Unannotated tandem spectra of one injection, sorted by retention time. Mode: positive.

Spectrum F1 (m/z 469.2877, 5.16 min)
moz:469.2858 | height:100
moz:180.1045 | height:23
moz:117.0910 | height:17
moz:87.0801 | height:16
moz:170.1194 | height:15
moz:286.9627 | height:13
moz:378.9039 | height:13
moz:430.3737 | height:13
moz:375.1434 | height:12
moz:438.0294 | height:12

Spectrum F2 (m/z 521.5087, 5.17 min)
moz:507.4926 | height:100
moz:133.0864 | height:85
moz:103.0745 | height:67
moz:498.4874 | height:39
moz:507.9961 | height:36
moz:235.1596 | height:33
moz:147.1026 | height:33
moz:177.1147 | height:31
moz:480.4745 | height:25
moz:442.4823 | height:24

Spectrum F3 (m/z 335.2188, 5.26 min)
moz:335.2184 | height:100
moz:277.1065 | height:3
moz:333.1338 | height:2
moz:193.0405 | height:2
moz:303.1127 | height:2
moz:291.1904 | height:2
moz:248.0945 | height:2
moz:304.8943 | height:2
moz:247.0689 | height:2
moz:177.1297 | height:2

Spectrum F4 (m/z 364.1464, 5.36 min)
moz:341.1308 | height:100
moz:196.9713 | height:63
moz:190.9518 | height:45
moz:343.1395 | height:44
moz:360.1439 | height:42
moz:359.1528 | height:42
moz:344.8754 | height:38
moz:290.8417 | height:35
moz:343.1652 | height:33
moz:326.8609 | height:29

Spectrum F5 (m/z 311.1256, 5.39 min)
moz:311.1237 | height:100
moz:149.0611 | height:12
moz:127.1483 | height:11
moz:266.1454 | height:9
moz:99.0793 | height:8
moz:292.1983 | height:8
moz:287.1165 | height:8
moz:249.2253 | height:8
moz:151.0737 | height:8
moz:160.9454 | height:7

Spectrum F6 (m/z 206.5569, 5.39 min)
moz:105.0333 | height:100
moz:195.0517 | height:22
moz:197.0121 | height:21
moz:160.9905 | height:15
moz:106.0378 | height:11
moz:179.0001 | height:8
moz:204.0585 | height:5

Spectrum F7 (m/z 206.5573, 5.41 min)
moz:105.0336 | height:100
moz:197.0086 | height:30
moz:179.0033 | height:18
moz:198.0166 | height:6

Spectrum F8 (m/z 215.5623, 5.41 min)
moz:105.0352 | height:100
moz:197.0126 | height:18
moz:106.0385 | height:17
moz:179.0029 | height:14
moz:161.9875 | height:10
moz:212.9853 | height:9

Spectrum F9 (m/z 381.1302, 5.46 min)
moz:381.1290 | height:100
moz:359.1366 | height:36
moz:379.2393 | height:32
moz:131.0815 | height:32
moz:358.8703 | height:31
moz:101.0579 | height:28
moz:267.9093 | height:28
moz:190.9526 | height:27
moz:353.8573 | height:24
moz:172.9465 | height:22

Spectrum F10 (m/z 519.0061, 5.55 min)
moz:103.0764 | height:100
moz:507.5021 | height:83
moz:498.4917 | height:65
moz:147.1025 | height:52
moz:117.0922 | height:39
moz:247.9255 | height:32
moz:177.1113 | height:31
moz:191.1268 | height:31
moz:133.0854 | height:30
moz:499.0041 | height:29

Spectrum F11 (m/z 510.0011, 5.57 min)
moz:507.4936 | height:100
moz:147.1001 | height:81
moz:103.0738 | height:46
moz:133.0859 | height:40
moz:161.1166 | height:38
moz:89.0602 | height:34
moz:498.9881 | height:32
moz:374.2278 | height:26
moz:299.1846 | height:25
moz:442.3967 | height:23

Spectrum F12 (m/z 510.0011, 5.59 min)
moz:103.0749 | height:100
moz:133.0854 | height:94
moz:147.1004 | height:83
moz:507.4991 | height:83
moz:498.4884 | height:70
moz:177.1108 | height:70
moz:89.0596 | height:63
moz:117.0944 | height:43
moz:395.9901 | height:39
moz:506.8166 | height:33

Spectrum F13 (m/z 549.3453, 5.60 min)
moz:549.3433 | height:100
moz:526.9875 | height:35
moz:547.3701 | height:24
moz:161.1227 | height:23
moz:546.3357 | height:21
moz:325.9656 | height:17
moz:199.0961 | height:17
moz:243.1196 | height:17
moz:546.8577 | height:16
moz:546.6334 | height:16

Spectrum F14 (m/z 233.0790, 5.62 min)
moz:233.0798 | height:100
moz:211.9646 | height:23
moz:211.1079 | height:23
moz:198.9380 | height:21
moz:191.0954 | height:21
moz:210.1431 | height:15
moz:225.7867 | height:3

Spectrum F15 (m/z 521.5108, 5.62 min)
moz:507.5024 | height:100
moz:498.4946 | height:94
moz:89.0584 | height:48
moz:508.0020 | height:39
moz:133.0842 | height:37
moz:158.0960 | height:37
moz:184.0757 | height:36
moz:103.0757 | height:36
moz:127.0808 | height:35
moz:516.4951 | height:32

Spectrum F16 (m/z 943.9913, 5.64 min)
moz:943.9899 | height:100
moz:785.8209 | height:4
moz:753.7833 | height:3
moz:165.1210 | height:3
moz:234.0820 | height:3
moz:652.1950 | height:3
moz:866.6107 | height:3
moz:258.8732 | height:3
moz:624.8058 | height:3
moz:678.2361 | height:3

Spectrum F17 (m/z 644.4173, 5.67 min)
moz:641.9260 | height:100
moz:117.0907 | height:59
moz:147.0945 | height:50
moz:434.2589 | height:43
moz:191.1280 | height:43
moz:641.4602 | height:41
moz:133.0860 | height:41
moz:227.1207 | height:41
moz:641.3761 | height:38
moz:316.8228 | height:38

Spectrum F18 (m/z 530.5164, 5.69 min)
moz:507.5063 | height:100
moz:392.7722 | height:33
moz:103.0755 | height:32
moz:527.8234 | height:30
moz:471.3115 | height:28
moz:528.3424 | height:26
moz:380.9855 | height:25
moz:223.0645 | height:24
moz:451.4770 | height:23
moz:147.1016 | height:23

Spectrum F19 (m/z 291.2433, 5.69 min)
moz:291.2445 | height:100
moz:101.0560 | height:11
moz:210.1590 | height:10
moz:112.1096 | height:10
moz:142.1141 | height:8
moz:151.1464 | height:6
moz:121.1005 | height:6
moz:123.1171 | height:3
moz:250.9397 | height:2
moz:272.8443 | height:2

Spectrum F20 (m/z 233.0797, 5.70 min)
moz:233.0785 | height:100
moz:216.9407 | height:12
moz:212.0991 | height:11
moz:158.0128 | height:11
moz:230.1305 | height:9
moz:214.9810 | height:9
moz:227.9691 | height:8
moz:130.9988 | height:8
moz:174.9056 | height:3

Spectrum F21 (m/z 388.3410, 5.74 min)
moz:269.2471 | height:100
moz:388.3466 | height:100
moz:254.2429 | height:28
moz:386.1591 | height:15
moz:270.2457 | height:14
moz:375.8812 | height:13
moz:290.1822 | height:13
moz:287.1267 | height:13
moz:378.0034 | height:13
moz:241.1540 | height:12

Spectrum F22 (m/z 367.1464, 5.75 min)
moz:367.1478 | height:100
moz:365.2408 | height:66
moz:287.1908 | height:60
moz:261.1755 | height:39
moz:305.2028 | height:37
moz:351.2526 | height:30
moz:241.1474 | height:28
moz:279.1849 | height:25
moz:243.1613 | height:25
moz:269.1796 | height:14

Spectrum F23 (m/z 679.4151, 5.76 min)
moz:679.4135 | height:100
moz:677.3799 | height:14
moz:491.3156 | height:12
moz:469.0807 | height:12
moz:580.3749 | height:12
moz:581.3605 | height:11
moz:579.3627 | height:11
moz:355.1501 | height:11
moz:599.3754 | height:10
moz:389.1307 | height:10

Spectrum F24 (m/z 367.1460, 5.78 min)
moz:367.1489 | height:100
moz:287.1877 | height:33
moz:365.2393 | height:32
moz:243.1616 | height:14
moz:261.1749 | height:13
moz:269.1799 | height:9
moz:305.1946 | height:9
moz:223.1357 | height:8
moz:306.2053 | height:7
moz:227.1828 | height:7

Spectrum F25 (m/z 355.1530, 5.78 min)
moz:355.1520 | height:100
moz:255.2406 | height:10
moz:330.0414 | height:7
moz:353.2273 | height:5
moz:265.1784 | height:5
moz:353.1870 | height:5
moz:246.2361 | height:5
moz:335.1857 | height:5
moz:331.2103 | height:4
moz:99.1221 | height:4

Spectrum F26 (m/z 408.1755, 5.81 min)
moz:385.1560 | height:100
moz:367.1496 | height:53
moz:386.8982 | height:45
moz:344.1846 | height:38
moz:305.1967 | height:37
moz:303.1553 | height:35
moz:349.1374 | height:29
moz:287.1980 | height:28
moz:385.2109 | height:26
moz:377.7153 | height:22

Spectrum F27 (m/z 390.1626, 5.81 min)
moz:388.3383 | height:100
moz:269.2505 | height:75
moz:367.1543 | height:56
moz:385.1539 | height:39
moz:270.2529 | height:36
moz:225.1560 | height:22
moz:184.0753 | height:22
moz:243.1763 | height:20
moz:287.1844 | height:20
moz:309.1993 | height:18

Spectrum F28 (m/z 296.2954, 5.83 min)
moz:296.2944 | height:100
moz:257.1081 | height:15
moz:277.2216 | height:10
moz:235.1753 | height:9
moz:228.1000 | height:7
moz:203.0623 | height:6
moz:249.1872 | height:5
moz:288.8612 | height:5
moz:283.0914 | height:5

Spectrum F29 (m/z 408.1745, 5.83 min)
moz:385.1576 | height:100
moz:367.1461 | height:83
moz:342.8181 | height:49
moz:300.0890 | height:41
moz:193.1355 | height:38
moz:336.8914 | height:35
moz:347.2560 | height:32
moz:405.9082 | height:32
moz:161.0986 | height:31
moz:359.2008 | height:26

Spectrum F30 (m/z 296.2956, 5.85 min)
moz:296.2936 | height:100
moz:247.1276 | height:13
moz:267.9151 | height:10
moz:279.1877 | height:10
moz:218.0892 | height:10
moz:271.0435 | height:10
moz:153.0934 | height:9
moz:277.2144 | height:8
moz:282.9780 | height:7
moz:269.9240 | height:7

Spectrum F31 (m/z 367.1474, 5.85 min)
moz:367.1451 | height:100
moz:338.9081 | height:92
moz:365.2031 | height:80
moz:191.1755 | height:79
moz:241.1462 | height:79
moz:305.1959 | height:77
moz:321.1272 | height:77
moz:329.8856 | height:77
moz:351.1671 | height:72
moz:272.8786 | height:67

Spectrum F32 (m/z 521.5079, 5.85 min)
moz:507.4938 | height:100
moz:498.4943 | height:42
moz:511.5040 | height:28
moz:508.4937 | height:27
moz:515.5132 | height:25
moz:205.1509 | height:25
moz:518.9672 | height:24
moz:499.0010 | height:24
moz:350.8831 | height:24
moz:257.8487 | height:21

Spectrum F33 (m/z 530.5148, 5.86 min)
moz:161.1154 | height:100
moz:507.5043 | height:95
moz:320.8965 | height:76
moz:498.4874 | height:70
moz:454.9230 | height:66
moz:117.0912 | height:63
moz:420.1383 | height:62
moz:475.5378 | height:62
moz:165.1012 | height:55
moz:385.4734 | height:55

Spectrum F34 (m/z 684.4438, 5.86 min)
moz:103.0745 | height:100
moz:147.1055 | height:87
moz:161.1161 | height:82
moz:627.7701 | height:51
moz:205.1441 | height:49
moz:131.1037 | height:45
moz:177.1123 | height:45
moz:175.1319 | height:40
moz:481.2901 | height:39
moz:499.3208 | height:39

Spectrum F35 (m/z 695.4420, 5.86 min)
moz:695.4348 | height:100
moz:692.4304 | height:16
moz:693.4584 | height:13
moz:692.9561 | height:12
moz:235.0909 | height:8
moz:596.8005 | height:8
moz:103.0771 | height:8
moz:508.7414 | height:8
moz:574.0865 | height:8
moz:167.1091 | height:7

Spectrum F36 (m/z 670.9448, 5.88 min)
moz:103.0805 | height:100
moz:670.9465 | height:86
moz:332.8979 | height:49
moz:668.4633 | height:48
moz:191.1297 | height:47
moz:573.6095 | height:47
moz:177.1174 | height:39
moz:293.2055 | height:39
moz:341.2384 | height:38
moz:150.0905 | height:37

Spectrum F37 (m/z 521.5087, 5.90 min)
moz:507.4987 | height:100
moz:498.5066 | height:29
moz:499.0018 | height:27
moz:155.1113 | height:18
moz:499.5067 | height:16
moz:349.2026 | height:16
moz:147.0885 | height:15
moz:327.2820 | height:15
moz:509.9968 | height:15
moz:516.5134 | height:14

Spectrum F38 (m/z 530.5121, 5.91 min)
moz:498.4940 | height:100
moz:507.4934 | height:72
moz:191.1294 | height:49
moz:345.2143 | height:48
moz:235.9071 | height:47
moz:528.3311 | height:40
moz:393.8948 | height:39
moz:505.6548 | height:35
moz:177.1076 | height:35
moz:339.2189 | height:35

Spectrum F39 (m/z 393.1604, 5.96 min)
moz:297.2408 | height:100
moz:331.2166 | height:63
moz:393.1630 | height:48
moz:259.1552 | height:43
moz:313.2109 | height:31
moz:261.1820 | height:30
moz:241.1475 | height:25
moz:280.1901 | height:24
moz:287.1930 | height:24
moz:322.7191 | height:22

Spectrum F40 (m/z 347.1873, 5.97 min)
moz:267.2320 | height:100
moz:268.2343 | height:19
moz:300.9163 | height:10
moz:326.1312 | height:9
moz:329.2910 | height:8
moz:265.8934 | height:7
moz:335.1508 | height:7
moz:308.2531 | height:6
moz:327.2756 | height:6
moz:345.2021 | height:6

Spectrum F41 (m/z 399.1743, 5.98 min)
moz:399.1745 | height:100
moz:381.1628 | height:55
moz:301.2038 | height:24
moz:296.2953 | height:18
moz:363.1473 | height:12
moz:319.2108 | height:12
moz:243.1602 | height:9
moz:261.1683 | height:7
moz:225.1464 | height:6
moz:382.1644 | height:5

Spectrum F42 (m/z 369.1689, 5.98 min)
moz:369.1708 | height:100
moz:142.9347 | height:10
moz:160.0819 | height:8
moz:296.8974 | height:7
moz:335.3011 | height:6
moz:161.1304 | height:6
moz:107.0576 | height:6
moz:279.2397 | height:6
moz:142.9921 | height:5
moz:152.0340 | height:5

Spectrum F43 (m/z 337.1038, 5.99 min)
moz:337.1062 | height:100
moz:317.2137 | height:22
moz:179.1747 | height:21
moz:163.0970 | height:20
moz:167.0970 | height:18
moz:162.0749 | height:15
moz:254.2170 | height:11
moz:149.1454 | height:2

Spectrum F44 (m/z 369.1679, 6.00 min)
moz:369.1664 | height:100
moz:142.9388 | height:22
moz:297.0993 | height:5
moz:199.1454 | height:5
moz:233.1687 | height:5
moz:265.1215 | height:4
moz:95.1089 | height:4
moz:350.8538 | height:4
moz:271.1714 | height:4
moz:359.8693 | height:4

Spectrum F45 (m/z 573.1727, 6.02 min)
moz:573.1723 | height:100
moz:105.0723 | height:5
moz:101.0597 | height:5
moz:161.0120 | height:5
moz:365.1303 | height:4
moz:243.1359 | height:4
moz:537.9288 | height:4
moz:571.4097 | height:4
moz:177.1215 | height:4
moz:382.8282 | height:4

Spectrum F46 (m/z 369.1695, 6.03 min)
moz:369.1676 | height:100
moz:142.9389 | height:24
moz:367.1462 | height:9
moz:280.1574 | height:7
moz:261.1438 | height:7
moz:137.1316 | height:5
moz:233.0274 | height:5
moz:244.1187 | height:5
moz:333.1852 | height:4
moz:160.9504 | height:4

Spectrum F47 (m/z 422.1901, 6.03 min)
moz:399.1674 | height:100
moz:381.1602 | height:90
moz:322.3164 | height:59
moz:363.1562 | height:33
moz:317.1854 | height:31
moz:264.1119 | height:30
moz:109.0261 | height:28
moz:350.1866 | height:27
moz:397.1279 | height:25
moz:235.0947 | height:23

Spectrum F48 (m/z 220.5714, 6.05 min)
moz:215.0236 | height:100
moz:105.0339 | height:65
moz:197.0126 | height:26
moz:161.0932 | height:20
moz:209.0580 | height:14
moz:218.0696 | height:12
moz:179.0451 | height:12
moz:179.0060 | height:11
moz:133.1060 | height:11
moz:163.0918 | height:11

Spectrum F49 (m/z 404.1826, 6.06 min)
moz:399.1723 | height:100
moz:283.2605 | height:65
moz:163.0780 | height:42
moz:301.2051 | height:37
moz:227.1093 | height:31
moz:385.1559 | height:30
moz:388.8963 | height:29
moz:381.1820 | height:26
moz:106.0407 | height:26
moz:366.1408 | height:26

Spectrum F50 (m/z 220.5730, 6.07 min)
moz:105.0332 | height:100
moz:215.0226 | height:47
moz:197.0127 | height:29
moz:218.0682 | height:23
moz:209.0648 | height:21
moz:216.0278 | height:18
moz:163.0737 | height:15
moz:160.9968 | height:14
moz:217.0330 | height:11
moz:161.0916 | height:10

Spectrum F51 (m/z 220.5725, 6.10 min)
moz:105.0329 | height:100
moz:215.0275 | height:31
moz:209.0677 | height:23
moz:191.0554 | height:15
moz:168.0189 | height:14
moz:203.9697 | height:13
moz:106.0352 | height:12
moz:216.0231 | height:9
moz:197.0163 | height:8
moz:160.9871 | height:6

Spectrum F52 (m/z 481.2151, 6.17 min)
moz:481.2120 | height:100
moz:419.2711 | height:18
moz:331.2149 | height:13
moz:401.2633 | height:12
moz:375.2424 | height:10
moz:261.1772 | height:7
moz:287.1893 | height:7
moz:420.2738 | height:7
moz:243.1629 | height:6
moz:305.1974 | height:6

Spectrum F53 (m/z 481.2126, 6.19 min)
moz:481.2137 | height:100
moz:419.2763 | height:16
moz:261.1776 | height:13
moz:331.2133 | height:10
moz:401.2607 | height:9
moz:121.0635 | height:9
moz:242.8137 | height:9
moz:277.1688 | height:9
moz:177.0459 | height:7
moz:269.1908 | height:6

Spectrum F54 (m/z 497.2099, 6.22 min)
moz:497.2098 | height:100
moz:275.1174 | height:45
moz:293.1293 | height:28
moz:385.0842 | height:19
moz:228.9717 | height:14
moz:403.1013 | height:14
moz:290.9612 | height:12
moz:272.9596 | height:11
moz:294.1324 | height:10
moz:257.1060 | height:9

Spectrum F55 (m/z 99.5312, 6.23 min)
moz:88.0242 | height:100
moz:79.0172 | height:92
moz:97.0273 | height:77

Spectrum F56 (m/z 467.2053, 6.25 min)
moz:467.2034 | height:100
moz:355.0796 | height:23
moz:358.0718 | height:8
moz:152.0803 | height:8
moz:356.0779 | height:8
moz:151.1111 | height:7
moz:311.0948 | height:6
moz:429.3351 | height:6
moz:386.2934 | height:6
moz:147.1021 | height:6

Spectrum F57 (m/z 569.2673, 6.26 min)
moz:569.2679 | height:100
moz:489.3098 | height:28
moz:567.2161 | height:9
moz:490.3103 | height:9
moz:233.0709 | height:8
moz:445.2797 | height:7
moz:189.0459 | height:5
moz:401.2573 | height:5
moz:277.0986 | height:5
moz:375.2405 | height:4

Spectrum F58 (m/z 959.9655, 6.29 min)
moz:959.9714 | height:100
moz:569.2772 | height:28
moz:307.1682 | height:23
moz:958.0880 | height:18
moz:737.5085 | height:17
moz:480.1442 | height:17
moz:403.0759 | height:17
moz:796.3622 | height:16
moz:187.0739 | height:16
moz:819.9193 | height:15

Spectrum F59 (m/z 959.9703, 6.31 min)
moz:959.9617 | height:100
moz:311.3343 | height:24
moz:663.2587 | height:23
moz:867.1826 | height:23
moz:575.2827 | height:21
moz:633.2351 | height:21
moz:489.4784 | height:20
moz:679.3729 | height:20
moz:768.6905 | height:19
moz:571.2864 | height:19

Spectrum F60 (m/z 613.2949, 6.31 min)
moz:613.2929 | height:100
moz:533.3386 | height:22
moz:251.0834 | height:10
moz:489.3088 | height:9
moz:375.2334 | height:6
moz:277.0970 | height:5
moz:401.2565 | height:4
moz:225.1529 | height:4
moz:233.0722 | height:4
moz:189.0449 | height:3

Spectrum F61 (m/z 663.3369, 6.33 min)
moz:663.3367 | height:100
moz:543.3867 | height:13
moz:544.3879 | height:9
moz:661.3983 | height:6
moz:583.3774 | height:3
moz:660.3652 | height:2
moz:245.1417 | height:2
moz:583.4457 | height:2
moz:89.0647 | height:2
moz:266.1736 | height:2

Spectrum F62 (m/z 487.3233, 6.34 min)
moz:487.3238 | height:100
moz:336.8306 | height:21
moz:485.3563 | height:20
moz:485.2836 | height:18
moz:441.3518 | height:18
moz:400.3601 | height:17
moz:298.1216 | height:16
moz:271.2222 | height:16
moz:397.8571 | height:15
moz:314.2101 | height:15

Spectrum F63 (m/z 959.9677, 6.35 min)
moz:959.9656 | height:100
moz:614.8007 | height:37
moz:375.1999 | height:26
moz:958.3838 | height:26
moz:695.2010 | height:24
moz:187.1151 | height:23
moz:606.7958 | height:23
moz:956.6136 | height:23
moz:374.8316 | height:23
moz:477.6886 | height:22

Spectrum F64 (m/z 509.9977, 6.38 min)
moz:507.4996 | height:100
moz:498.4945 | height:43
moz:267.0670 | height:37
moz:507.2920 | height:37
moz:151.1063 | height:32
moz:507.3354 | height:31
moz:451.3019 | height:29
moz:287.0948 | height:29
moz:254.9658 | height:27
moz:231.1189 | height:25

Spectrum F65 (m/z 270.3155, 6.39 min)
moz:270.3147 | height:100
moz:84.9636 | height:17
moz:184.0750 | height:15
moz:226.1408 | height:15
moz:214.1548 | height:15
moz:247.1152 | height:14
moz:173.0934 | height:14
moz:215.1601 | height:10
moz:253.2593 | height:8
moz:169.9907 | height:8

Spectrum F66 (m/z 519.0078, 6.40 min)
moz:507.4959 | height:100
moz:517.3763 | height:96
moz:498.9953 | height:38
moz:507.9995 | height:38
moz:498.4962 | height:34
moz:339.8929 | height:26
moz:117.0893 | height:24
moz:268.9243 | height:23
moz:480.4781 | height:23
moz:207.0813 | height:23

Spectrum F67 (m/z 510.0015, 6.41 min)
moz:507.4944 | height:100
moz:498.4948 | height:51
moz:508.0034 | height:45
moz:372.2201 | height:34
moz:390.7949 | height:29
moz:275.1982 | height:29
moz:340.9142 | height:28
moz:430.2091 | height:28
moz:440.2178 | height:27
moz:480.4781 | height:26

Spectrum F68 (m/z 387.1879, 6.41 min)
moz:385.2897 | height:100
moz:350.2536 | height:35
moz:356.8973 | height:33
moz:283.1815 | height:33
moz:291.8991 | height:31
moz:371.2795 | height:30
moz:336.2163 | height:30
moz:316.8548 | height:27
moz:257.2287 | height:26
moz:345.8990 | height:26

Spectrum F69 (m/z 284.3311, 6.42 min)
moz:284.3308 | height:100
moz:267.2688 | height:7
moz:265.2552 | height:5
moz:98.1028 | height:4
moz:171.1335 | height:4
moz:274.8909 | height:3
moz:266.1492 | height:3
moz:263.1478 | height:3
moz:111.0767 | height:3
moz:249.2270 | height:3

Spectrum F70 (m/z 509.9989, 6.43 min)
moz:507.4991 | height:100
moz:498.4915 | height:29
moz:507.3387 | height:27
moz:480.4768 | height:26
moz:500.5054 | height:25
moz:508.0033 | height:25
moz:260.9240 | height:22
moz:175.0981 | height:22
moz:453.8011 | height:21
moz:451.1998 | height:20

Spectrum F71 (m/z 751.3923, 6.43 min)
moz:751.3889 | height:100
moz:632.4270 | height:14
moz:631.4358 | height:14
moz:536.7804 | height:9
moz:469.1135 | height:9
moz:598.8686 | height:8
moz:451.2121 | height:8
moz:747.9336 | height:8
moz:244.1595 | height:8
moz:587.7722 | height:7

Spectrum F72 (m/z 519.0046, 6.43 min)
moz:517.3677 | height:100
moz:507.4906 | height:52
moz:451.2007 | height:26
moz:246.1477 | height:25
moz:227.9345 | height:23
moz:227.1606 | height:22
moz:374.0842 | height:22
moz:516.2920 | height:22
moz:435.1526 | height:21
moz:498.4935 | height:21

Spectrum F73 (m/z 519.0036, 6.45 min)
moz:507.4910 | height:100
moz:133.0872 | height:41
moz:498.5000 | height:37
moz:255.2380 | height:35
moz:426.8346 | height:30
moz:138.1405 | height:28
moz:223.1725 | height:28
moz:359.8373 | height:28
moz:516.5076 | height:27
moz:516.8207 | height:27

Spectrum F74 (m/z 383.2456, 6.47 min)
moz:303.2936 | height:100
moz:113.1346 | height:55
moz:227.2333 | height:35
moz:333.2019 | height:34
moz:107.0841 | height:29
moz:279.0426 | height:28
moz:169.1936 | height:24
moz:101.1000 | height:21
moz:100.1196 | height:19
moz:117.0973 | height:19

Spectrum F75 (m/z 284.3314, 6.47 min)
moz:284.3297 | height:100
moz:265.2508 | height:11
moz:247.2420 | height:6
moz:221.0395 | height:5
moz:211.1700 | height:4
moz:256.1603 | height:4
moz:176.0790 | height:4
moz:129.0928 | height:4
moz:280.0891 | height:4
moz:265.1426 | height:4

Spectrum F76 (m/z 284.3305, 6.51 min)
moz:284.3317 | height:100
moz:212.1065 | height:6
moz:239.0800 | height:5
moz:129.0856 | height:4
moz:97.0626 | height:4
moz:249.2634 | height:4
moz:210.1027 | height:3
moz:276.0100 | height:1

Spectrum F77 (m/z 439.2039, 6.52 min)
moz:439.2018 | height:100
moz:359.2458 | height:57
moz:261.1740 | height:30
moz:421.2021 | height:21
moz:225.1527 | height:14
moz:423.2199 | height:12
moz:341.2399 | height:11
moz:421.3530 | height:11
moz:241.1467 | height:10
moz:243.1617 | height:9

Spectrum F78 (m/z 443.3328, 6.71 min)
moz:443.3349 | height:100
moz:374.2089 | height:5
moz:221.2278 | height:5
moz:161.1310 | height:4
moz:419.2831 | height:4
moz:123.0827 | height:4
moz:179.0666 | height:4
moz:95.0860 | height:4
moz:406.7063 | height:4
moz:135.0848 | height:3

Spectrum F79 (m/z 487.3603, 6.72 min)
moz:487.3577 | height:100
moz:165.0700 | height:10
moz:408.3586 | height:10
moz:399.3420 | height:10
moz:89.0507 | height:9
moz:474.0204 | height:9
moz:283.8983 | height:8
moz:467.2174 | height:8
moz:327.1212 | height:8
moz:485.3292 | height:8

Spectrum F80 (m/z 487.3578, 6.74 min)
moz:487.3575 | height:100
moz:233.1932 | height:14
moz:466.2254 | height:14
moz:353.2073 | height:12
moz:467.2432 | height:12
moz:446.8553 | height:11
moz:331.1586 | height:11
moz:434.2780 | height:11
moz:465.2591 | height:11
moz:317.2006 | height:10

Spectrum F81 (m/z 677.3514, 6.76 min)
moz:351.2504 | height:100
moz:677.3485 | height:57
moz:352.2534 | height:13
moz:557.3989 | height:7
moz:553.7480 | height:5
moz:422.2061 | height:5
moz:133.0886 | height:5
moz:311.2992 | height:4
moz:617.3708 | height:4
moz:184.0742 | height:4

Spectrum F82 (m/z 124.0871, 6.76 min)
moz:124.0859 | height:100
moz:107.0551 | height:4

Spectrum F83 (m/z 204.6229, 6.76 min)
moz:167.0241 | height:100
moz:193.1143 | height:45
moz:95.0866 | height:38
moz:149.0101 | height:22
moz:109.1108 | height:21
moz:100.9912 | height:20
moz:169.1610 | height:20
moz:197.0084 | height:18
moz:131.0028 | height:18
moz:151.1431 | height:17

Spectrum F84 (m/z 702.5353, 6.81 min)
moz:702.5347 | height:100
moz:503.3052 | height:26
moz:133.0862 | height:20
moz:504.3169 | height:11
moz:221.1387 | height:9
moz:700.4397 | height:6
moz:177.1151 | height:5
moz:584.7509 | height:5
moz:308.2442 | height:4
moz:265.1585 | height:4

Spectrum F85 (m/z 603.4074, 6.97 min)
moz:603.4107 | height:100
moz:483.3624 | height:23
moz:312.2539 | height:19
moz:484.3655 | height:12
moz:311.2525 | height:11
moz:313.2666 | height:10
moz:488.9990 | height:10
moz:177.1188 | height:8
moz:89.0596 | height:7
moz:295.2610 | height:7

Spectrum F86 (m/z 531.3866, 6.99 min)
moz:531.3885 | height:100
moz:495.3751 | height:12
moz:507.5016 | height:11
moz:498.4885 | height:7
moz:529.3508 | height:7
moz:471.2179 | height:6
moz:303.1895 | height:6
moz:348.9900 | height:5
moz:453.5052 | height:5
moz:465.0761 | height:5

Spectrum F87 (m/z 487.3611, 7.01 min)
moz:487.3611 | height:100
moz:485.1145 | height:25
moz:485.2534 | height:14
moz:391.3486 | height:9
moz:467.2131 | height:4
moz:379.7726 | height:3
moz:365.2997 | height:3
moz:485.2158 | height:3
moz:175.0104 | height:3
moz:407.9197 | height:3

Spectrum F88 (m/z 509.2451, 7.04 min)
moz:509.2474 | height:100
moz:447.2968 | height:16
moz:403.2728 | height:15
moz:498.4942 | height:15
moz:271.1918 | height:15
moz:448.3015 | height:11
moz:429.2948 | height:11
moz:307.2112 | height:8
moz:89.0601 | height:8
moz:507.5031 | height:8

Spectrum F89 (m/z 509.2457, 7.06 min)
moz:509.2447 | height:100
moz:429.2859 | height:19
moz:447.3030 | height:16
moz:271.1961 | height:14
moz:359.2455 | height:11
moz:287.1906 | height:8
moz:403.2721 | height:7
moz:448.2988 | height:7
moz:289.2025 | height:7
moz:498.5033 | height:6

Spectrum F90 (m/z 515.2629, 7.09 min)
moz:515.2618 | height:100
moz:435.3661 | height:16
moz:133.0867 | height:8
moz:436.3703 | height:5
moz:419.2292 | height:5
moz:397.2851 | height:5
moz:316.1346 | height:4
moz:124.0773 | height:4
moz:89.0577 | height:4
moz:179.1800 | height:3

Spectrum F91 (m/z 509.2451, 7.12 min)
moz:509.2433 | height:100
moz:427.3445 | height:36
moz:403.2658 | height:24
moz:428.3458 | height:21
moz:447.3011 | height:17
moz:451.4794 | height:14
moz:391.2655 | height:14
moz:311.1822 | height:13
moz:507.3331 | height:12
moz:506.3412 | height:12

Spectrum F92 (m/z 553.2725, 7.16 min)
moz:553.2715 | height:100
moz:473.3120 | height:35
moz:283.2620 | height:22
moz:359.2378 | height:17
moz:447.2966 | height:17
moz:429.2890 | height:17
moz:233.0686 | height:14
moz:342.2360 | height:6
moz:341.2387 | height:6
moz:270.2635 | height:6

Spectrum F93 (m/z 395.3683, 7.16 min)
moz:395.3687 | height:100
moz:85.1037 | height:12
moz:189.1745 | height:12
moz:255.2651 | height:11
moz:133.0950 | height:9
moz:283.2314 | height:9
moz:105.0697 | height:8
moz:145.1021 | height:8
moz:201.0370 | height:8
moz:187.1413 | height:8

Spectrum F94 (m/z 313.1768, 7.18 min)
moz:313.1797 | height:100
moz:311.2636 | height:14
moz:149.0584 | height:8
moz:98.9758 | height:7
moz:234.8835 | height:7
moz:311.3472 | height:6
moz:293.1851 | height:6
moz:213.0921 | height:5
moz:259.0840 | height:5
moz:311.1474 | height:5

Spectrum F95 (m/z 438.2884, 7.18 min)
moz:438.2854 | height:100
moz:436.2773 | height:34
moz:89.0573 | height:24
moz:285.2771 | height:24
moz:331.2162 | height:23
moz:273.1383 | height:19
moz:353.2552 | height:19
moz:421.1425 | height:19
moz:134.0929 | height:18
moz:428.7504 | height:17

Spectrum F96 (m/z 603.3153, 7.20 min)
moz:603.3135 | height:100
moz:483.3593 | height:6
moz:313.1736 | height:4
moz:239.0825 | height:3
moz:601.4204 | height:2
moz:484.3639 | height:2
moz:601.2974 | height:1
moz:311.1872 | height:1
moz:569.3813 | height:1
moz:523.3987 | height:1

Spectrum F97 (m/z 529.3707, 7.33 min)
moz:529.3713 | height:100
moz:376.9962 | height:10
moz:309.2782 | height:8
moz:310.2834 | height:8
moz:385.2349 | height:7
moz:527.3303 | height:7
moz:449.3795 | height:6
moz:509.5058 | height:6
moz:482.8268 | height:6
moz:169.1952 | height:6

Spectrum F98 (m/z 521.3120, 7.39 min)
moz:441.3533 | height:100
moz:442.3577 | height:39
moz:519.2618 | height:18
moz:441.4068 | height:9
moz:379.8521 | height:6
moz:498.4938 | height:5
moz:498.9959 | height:4

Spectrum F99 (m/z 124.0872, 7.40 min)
moz:124.0855 | height:100
moz:123.0873 | height:14

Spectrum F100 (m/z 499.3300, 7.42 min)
moz:497.2850 | height:100
moz:419.3752 | height:47
moz:497.3485 | height:21
moz:420.3725 | height:21
moz:421.3810 | height:14
moz:259.2097 | height:13
moz:285.2861 | height:13
moz:471.3219 | height:12
moz:99.1249 | height:12
moz:227.2391 | height:11

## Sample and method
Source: Homo sapiens
Acquired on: maXis
Sample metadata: material: facial skin swab; clinical group: healthy; method: C18 reverse phase, ESI positive, maXis; extract: ethanol-water 1:1
Data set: Shiseido skin samples
